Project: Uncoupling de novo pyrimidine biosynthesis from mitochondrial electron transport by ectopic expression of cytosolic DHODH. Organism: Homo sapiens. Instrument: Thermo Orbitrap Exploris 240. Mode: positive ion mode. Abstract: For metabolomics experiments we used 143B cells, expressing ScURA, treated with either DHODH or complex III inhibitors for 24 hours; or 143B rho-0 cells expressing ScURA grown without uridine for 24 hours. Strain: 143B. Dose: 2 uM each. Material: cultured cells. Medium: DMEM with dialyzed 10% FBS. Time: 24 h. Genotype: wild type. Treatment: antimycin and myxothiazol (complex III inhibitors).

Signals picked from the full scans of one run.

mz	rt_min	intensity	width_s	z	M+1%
196.080	16.89	9.3e4	101	-	-
566.845	16.89	8.9e4	42	-	-
212.102	16.89	8.6e4	37	-	-
528.899	16.91	4.6e5	48	-	-
392.915	16.91	1.4e5	48	-	-
550.869	16.91	1.3e5	48	-	-
412.864	16.91	1.1e5	78	-	-
588.826	16.91	8.1e4	53	-	-
315.942	16.94	8.8e4	95	-	-
212.089	16.95	8.8e4	35	-	-
286.881	16.97	2.1e5	4	-	-
97.991	17.00	1.9e5	121	-	-
213.095	17.02	8.8e4	76	-	-
128.953	17.05	7.7e5	4	-	-
264.899	17.05	6.4e5	4	-	-
146.165	17.05	5.8e5	4	-	-
286.881	17.05	3.1e5	4	-	-
462.845	17.05	2.4e5	4	-	-
144.927	17.05	7.8e4	7	-	-
212.101	17.06	9.2e4	20	-	-
178.107	17.08	1.5e5	208	-	-
302.976	17.08	1.3e5	109	-	-
398.875	17.11	1.2e5	76	-	-
273.955	17.11	9.4e4	63	-	-
150.112	17.11	8.9e4	201	-	-
151.096	17.13	3.5e5	498	-	-
279.960	17.13	8.9e4	85	-	-
139.018	17.20	1.0e5	143	-	-
277.927	17.25	1.2e5	84	-	-
841.784	17.30	2.6e5	8	-	-
841.617	17.30	1.6e5	6	3	119
428.275	17.30	1.4e5	45	-	-
777.032	17.30	9.9e4	8	-	-
777.263	17.30	9.7e4	9	-	-
842.118	17.31	1.5e5	8	-	-
777.109	17.31	8.7e4	12	-	-
841.701	17.33	1.5e5	10	3	94
841.868	17.34	2.2e5	11	-	-
777.186	17.38	9.0e4	12	-	-
75.100	17.39	1.5e5	164	-	-
217.107	17.41	1.0e5	358	-	-
833.066	17.41	7.9e4	6	-	-
396.332	17.42	1.1e5	32	-	-
234.918	17.47	2.4e5	4	-	-
833.137	17.47	1.0e5	7	-	-
352.306	17.49	1.6e5	131	1	22
161.096	17.49	1.1e5	29	-	-
234.185	17.50	1.7e5	22	-	-
220.133	17.52	3.3e5	27	1	14
410.041	17.52	1.1e5	117	-	-
293.222	17.52	8.3e4	24	-	-
243.207	17.53	7.5e4	24	-	-
102.128	17.56	9.1e4	244	-	-
220.935	17.60	1.2e6	25	-	-
291.253	17.60	1.1e5	406	-	-
331.002	17.60	1.1e5	25	-	-
316.188	17.60	8.7e4	30	-	-
308.279	17.61	1.3e5	286	-	-
327.008	17.63	3.8e5	22	1	11
304.248	17.63	1.1e5	17	-	-
374.063	17.63	7.5e4	20	-	-
199.169	17.64	1.6e5	23	-	-
824.240	17.64	9.6e4	7	-	-
372.066	17.64	7.5e4	15	-	-
197.128	17.66	1.6e5	27	-	-
278.211	17.66	8.5e4	16	-	-
228.196	17.67	3.0e5	46	-	-
247.227	17.67	2.0e5	191	-	-
223.180	17.67	2.0e5	37	-	-
156.991	17.67	1.9e5	96	-	-
316.285	17.67	1.6e5	17	-	-
115.964	17.67	9.5e4	11	-	-
388.227	17.70	1.2e5	17	1	31
298.274	17.72	8.5e4	19	-	-
238.180	17.73	1.4e5	31	-	-
232.181	17.73	1.2e5	18	-	-
209.154	17.73	1.1e5	23	-	-
279.159	17.75	7.3e5	16	1	17
324.217	17.75	2.5e5	16	1	21
236.201	17.75	8.7e4	22	-	-
752.568	17.75	8.6e4	14	-	-
205.086	17.75	8.2e4	13	-	-
275.175	17.77	2.8e5	17	-	-
149.023	17.77	2.2e5	15	-	-
182.117	17.77	9.4e4	31	-	-
258.243	17.80	1.2e5	16	-	-
181.133	17.80	1.0e5	31	-	-
87.092	17.80	1.0e5	78	-	-
752.699	17.80	9.9e4	10	-	-
824.193	17.80	7.9e4	17	-	-
225.196	17.81	2.4e5	46	-	-
254.248	17.81	9.9e4	15	-	-
272.258	17.83	3.2e5	28	1	17
231.186	17.84	1.5e5	14	-	-
371.316	17.84	1.0e5	33	-	-
824.241	17.86	9.6e4	5	-	-
247.181	17.86	8.6e4	16	-	-
90.091	17.88	1.1e5	294	-	-
419.316	17.88	1.1e5	24	-	-
220.170	17.92	9.2e4	20	-	-
391.284	17.94	7.9e4	22	-	-
340.894	18.00	9.9e4	79	-	-
128.954	18.03	6.6e5	34	-	-
146.165	18.03	5.5e5	64	-	-
111.092	18.03	2.2e5	93	-	-
680.480	18.03	1.6e5	41	1	47
708.512	18.03	1.2e5	37	1	47
383.400	18.06	1.3e5	18	1	29
338.342	18.08	5.7e5	18	1	23
310.191	18.08	1.6e5	18	-	-
286.881	18.08	1.3e5	72	-	-
663.454	18.08	9.5e4	37	-	-
274.274	18.17	7.9e4	19	-	-
202.922	18.21	9.4e4	90	-	-
171.113	18.25	1.2e6	7	-	-
128.954	18.25	5.7e5	6	-	-
171.149	18.32	5.1e5	241	-	-
113.107	18.32	3.5e5	127	1	7
171.113	18.33	1.1e6	10	-	-
194.085	18.37	6.3e5	10	-	-
74.096	18.38	6.9e5	21	-	-
103.087	18.38	9.2e4	5	-	-
98.071	18.38	9.0e4	3	-	-
171.113	18.46	1.0e6	21	-	-
139.123	18.59	1.5e5	186	-	-
115.123	18.66	3.6e5	147	-	-
128.954	18.69	6.8e5	30	-	-
158.165	18.70	9.1e4	156	-	-
104.071	18.77	7.3e5	61	-	-
340.882	18.80	7.5e4	182	-	-
250.892	18.88	7.7e4	211	-	-
316.304	18.90	7.5e4	39	-	-
315.301	18.96	3.8e5	37	-	-
171.149	18.98	5.1e5	37	-	-
194.085	18.99	4.2e5	6	-	-
85.076	18.99	2.7e5	4	-	-
274.910	18.99	1.8e5	207	-	-
103.087	18.99	1.4e5	4	-	-
226.904	18.99	9.2e4	157	-	-
98.071	18.99	8.6e4	4	-	-
143.154	19.19	1.0e5	167	-	-
194.085	19.24	4.2e5	13	-	-
187.126	19.24	1.6e5	507	-	-
184.181	19.27	1.6e5	173	-	-
171.149	19.30	5.1e5	30	-	-
88.076	19.30	3.1e5	339	-	-
194.084	19.42	4.0e5	5	-	-
171.113	19.48	7.2e5	13	-	-
212.095	19.53	1.3e6	15	-	-
194.084	19.53	4.0e5	6	-	-
171.113	19.65	6.7e5	5	-	-
171.113	19.69	7.0e5	7	-	-
230.248	19.69	7.6e4	40	-	-
128.953	19.73	6.4e5	70	-	-
194.085	19.74	4.0e5	16	-	-
85.076	19.81	2.5e5	4	-	-
212.212	19.81	1.5e5	162	-	-
103.087	19.81	1.2e5	4	-	-
98.071	19.81	9.2e4	4	-	-
194.084	19.97	3.6e5	10	-	-
171.113	20.02	7.1e5	16	-	-
85.076	20.07	5.4e5	4	-	-
103.087	20.07	2.2e5	4	-	-
98.071	20.07	1.1e5	4	-	-
171.149	20.09	5.1e5	22	-	-
85.076	20.13	3.0e5	4	-	-
103.087	20.13	1.1e5	4	-	-
85.076	20.30	2.8e5	4	-	-
103.087	20.30	9.9e4	4	-	-
98.071	20.30	8.2e4	4	-	-
171.113	20.31	7.4e5	14	-	-
194.085	20.41	3.5e5	6	-	-
239.139	20.51	8.5e5	92	-	-
171.149	20.54	5.0e5	36	-	-
85.076	20.62	3.7e5	4	-	-
103.087	20.62	1.3e5	4	-	-
98.071	20.62	1.0e5	4	-	-
194.084	20.68	3.8e5	19	-	-
114.091	20.68	1.1e5	344	-	-
85.076	20.83	3.6e5	4	-	-
103.087	20.83	1.5e5	4	-	-
98.071	20.83	1.4e5	4	-	-
171.113	20.90	9.1e5	33	-	-
128.953	20.90	5.5e5	6	-	-
85.076	20.95	4.6e5	4	-	-
194.084	20.95	3.6e5	13	-	-
103.087	20.95	2.0e5	4	-	-
98.071	20.95	1.0e5	4	-	-
171.113	20.98	9.2e5	4	-	-
128.953	20.98	5.5e5	4	-	-
171.113	21.08	9.4e5	6	-	-
194.084	21.08	3.7e5	15	-	-
171.113	21.14	9.6e5	8	-	-
128.953	21.21	5.4e5	30	-	-
85.076	21.29	4.5e5	4	-	-
103.087	21.29	1.7e5	5	-	-
98.071	21.29	1.4e5	4	-	-
171.113	21.38	1.0e6	11	-	-
104.071	21.40	7.5e5	103	-	-
194.084	21.42	3.7e5	9	-	-
